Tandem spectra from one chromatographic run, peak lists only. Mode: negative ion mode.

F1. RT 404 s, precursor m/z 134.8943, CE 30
134.894 999
117.918 5

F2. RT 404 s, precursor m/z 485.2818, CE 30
485.281 999
100.933 101
116.928 77
53.921 44
451.370 7
96.892 7
216.779 6

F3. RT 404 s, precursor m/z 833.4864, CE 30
116.928 999
117.928 213
281.247 43
99.926 42
255.233 33
279.232 29

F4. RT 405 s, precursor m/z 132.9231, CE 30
115.920 999
132.923 441
100.933 229
116.920 29

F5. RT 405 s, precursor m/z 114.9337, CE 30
114.934 999
99.926 145
97.931 18

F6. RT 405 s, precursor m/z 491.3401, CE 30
433.261 999
434.264 42

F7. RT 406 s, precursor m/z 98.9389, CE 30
98.939 999
97.931 9
98.907 7

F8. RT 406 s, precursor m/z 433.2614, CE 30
433.262 999
152.996 44
78.959 7

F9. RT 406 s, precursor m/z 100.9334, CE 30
100.933 999
99.925 9

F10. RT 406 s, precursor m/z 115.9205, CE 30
115.920 999
99.926 23

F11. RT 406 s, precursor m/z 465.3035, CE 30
465.303 999
96.960 79

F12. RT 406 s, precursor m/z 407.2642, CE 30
175.116 999
231.142 169
389.252 67
369.337 22
275.151 21

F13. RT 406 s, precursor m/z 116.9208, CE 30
99.926 999

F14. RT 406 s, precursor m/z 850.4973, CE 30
116.928 999
134.894 39
99.926 37
117.928 28

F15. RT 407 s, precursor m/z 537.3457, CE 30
435.262 999
471.331 290
434.263 272
213.095 65
281.052 63
351.254 61
433.262 52
80.965 50
100.933 46
217.091 45
436.262 36
172.955 32
116.928 29
415.195 26

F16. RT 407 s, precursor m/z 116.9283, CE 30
116.928 999
99.926 16

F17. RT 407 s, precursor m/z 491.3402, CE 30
436.262 999
435.262 478
125.873 60
434.264 41
437.261 28
297.279 26

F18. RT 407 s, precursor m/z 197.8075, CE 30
197.808 999
162.839 670
160.842 246

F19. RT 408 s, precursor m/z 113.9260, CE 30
113.926 999
97.931 30

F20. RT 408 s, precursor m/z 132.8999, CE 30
115.920 999
100.933 224
132.900 139
116.920 28

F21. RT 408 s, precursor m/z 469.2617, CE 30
100.933 999

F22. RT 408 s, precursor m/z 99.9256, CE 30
99.926 999
83.931 25

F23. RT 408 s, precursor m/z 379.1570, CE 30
118.926 999
116.928 949
117.928 858
363.148 726
337.167 665
319.158 528
99.926 501
101.923 492
100.925 430
345.138 405
100.933 364
102.931 342
114.934 310
84.939 281

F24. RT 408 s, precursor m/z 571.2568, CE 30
116.928 999
571.256 203
184.954 192
256.939 128
154.944 122
198.934 120
100.933 105
126.949 97
509.256 92
170.939 90
553.248 70
182.939 49
212.949 49
197.926 40

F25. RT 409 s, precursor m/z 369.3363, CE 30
369.336 999
323.331 110

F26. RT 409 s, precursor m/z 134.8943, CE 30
134.894 999
117.918 16

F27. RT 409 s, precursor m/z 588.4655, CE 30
588.464 999
350.236 36
336.220 29

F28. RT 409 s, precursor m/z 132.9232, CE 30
115.920 999
132.923 438
100.933 229
116.920 27

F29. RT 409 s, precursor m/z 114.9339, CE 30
114.934 999
99.926 67
97.931 18

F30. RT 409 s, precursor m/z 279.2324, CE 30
279.232 999
279.312 8
279.296 6

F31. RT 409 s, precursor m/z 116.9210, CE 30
99.926 999

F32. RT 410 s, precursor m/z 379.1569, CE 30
116.928 999
118.926 959
117.928 897
363.148 676
337.166 637
99.926 497
319.158 480
114.934 445
100.926 431
101.924 427
345.139 388
100.934 353
102.931 315
101.933 293

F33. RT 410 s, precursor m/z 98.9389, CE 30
98.939 999
97.931 11

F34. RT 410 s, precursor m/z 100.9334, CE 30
100.933 999
99.926 10

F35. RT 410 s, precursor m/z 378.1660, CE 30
116.928 999
99.926 498
100.933 347
335.168 254
361.146 243
378.166 234
84.939 229
317.157 207
114.934 173
343.136 136
97.931 89
98.939 65
82.944 38
360.157 34

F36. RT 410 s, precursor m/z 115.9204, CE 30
115.920 999
99.926 28

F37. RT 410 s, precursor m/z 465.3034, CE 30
465.303 999
96.960 76

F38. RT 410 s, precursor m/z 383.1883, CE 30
341.201 999
118.926 911
116.928 824
117.928 808
100.933 454
323.190 338
102.931 251
84.939 207
367.181 206
86.937 193
101.933 181
85.939 145
101.924 94
340.200 75

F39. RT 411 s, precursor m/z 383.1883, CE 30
341.201 999
118.926 906
116.928 788
117.928 744
100.933 377
323.190 290
102.931 213
101.933 206
84.939 201
367.180 183
86.937 150
85.939 146
340.200 98
339.197 78

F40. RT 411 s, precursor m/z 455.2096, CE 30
100.933 999
172.954 910
154.944 716
116.928 636
71.014 64
281.249 60
110.954 54
365.178 47
381.170 43
411.327 42
101.934 31
128.965 30
144.959 21
126.949 20

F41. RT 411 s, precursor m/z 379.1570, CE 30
114.934 999
117.928 920
116.928 862
118.926 844
363.146 624
337.162 492
99.925 457
101.924 453
319.156 403
100.926 372
100.934 333
345.139 329
102.931 328
84.939 257

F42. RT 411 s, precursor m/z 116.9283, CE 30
116.928 999
99.926 16

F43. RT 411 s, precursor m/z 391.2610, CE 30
255.233 999
355.320 745
100.934 541
353.304 519
202.928 453
144.924 294
158.938 278
200.858 260
80.965 171
271.042 163
323.786 158

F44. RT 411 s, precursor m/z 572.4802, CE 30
328.284 999
555.441 880
223.134 832
342.301 598
116.928 590
80.965 515
314.269 491
369.336 443
293.210 390
279.233 324
84.045 313
117.928 256
529.262 232
112.938 199

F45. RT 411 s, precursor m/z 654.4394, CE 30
116.928 999
618.204 73
608.565 63
283.242 38
352.263 37
355.321 36
100.934 30
117.929 27
237.222 26
263.237 24
616.206 24
410.364 23
398.364 23
294.244 22

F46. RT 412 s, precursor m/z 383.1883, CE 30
341.201 999
118.926 918
116.928 819
117.928 811
100.933 332
323.191 317
102.932 262
101.933 207
367.182 175
84.939 172
86.937 146
85.939 129
340.200 90
99.925 85

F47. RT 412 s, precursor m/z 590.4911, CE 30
517.191 999
573.254 906
534.193 879
211.132 831
291.195 680
311.220 585
309.206 512
573.454 414
279.232 348
116.928 263
522.493 255
554.517 235
255.234 226
281.249 214

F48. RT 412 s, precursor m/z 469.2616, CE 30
100.933 999

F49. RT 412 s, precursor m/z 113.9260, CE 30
113.926 999
97.931 28
44.998 7

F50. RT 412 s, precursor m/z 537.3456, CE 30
433.262 999
280.263 180
237.222 93
100.933 66
434.264 57
281.268 49
263.237 46
144.923 42
254.249 37
296.258 37
309.279 33
255.230 31
506.490 30
488.481 26

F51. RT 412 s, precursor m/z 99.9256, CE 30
99.926 999
83.931 22

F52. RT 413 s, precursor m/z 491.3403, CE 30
435.261 999
434.264 223
436.262 28
433.262 21

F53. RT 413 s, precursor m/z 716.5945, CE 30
680.619 999
670.511 850
381.336 127
255.232 120
669.507 99
436.378 86
424.379 79
681.621 76
671.517 62
407.280 58
408.282 56
281.247 55
698.580 50
267.232 39

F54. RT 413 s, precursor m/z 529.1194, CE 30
200.858 999
433.262 124
434.264 93
435.262 53
201.859 37
116.928 28
184.864 21
99.926 20

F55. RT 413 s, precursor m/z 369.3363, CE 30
369.336 999
323.331 113

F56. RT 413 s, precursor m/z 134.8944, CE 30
134.894 999
117.918 9

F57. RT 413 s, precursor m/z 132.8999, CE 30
115.920 999
100.933 213
132.900 163
116.920 30

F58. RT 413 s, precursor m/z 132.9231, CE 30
115.920 999
132.923 431
100.933 227
116.920 26

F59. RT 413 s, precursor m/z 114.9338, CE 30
114.934 999
99.926 171
97.931 13
83.932 6
71.014 5

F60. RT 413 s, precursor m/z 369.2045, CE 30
323.331 999

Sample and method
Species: Mus musculus
Mass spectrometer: Thermo Orbitrap Exploris 120
Study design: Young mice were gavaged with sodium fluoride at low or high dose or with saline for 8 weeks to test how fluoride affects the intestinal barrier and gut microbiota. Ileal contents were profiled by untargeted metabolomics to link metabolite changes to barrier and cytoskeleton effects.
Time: 8 weeks
Material: ileal contents
Strain: C57BL/6J
Treatment: sodium fluoride (gavage)
Dose: 24 mg/kg
Extract: 80% methanol-water
Data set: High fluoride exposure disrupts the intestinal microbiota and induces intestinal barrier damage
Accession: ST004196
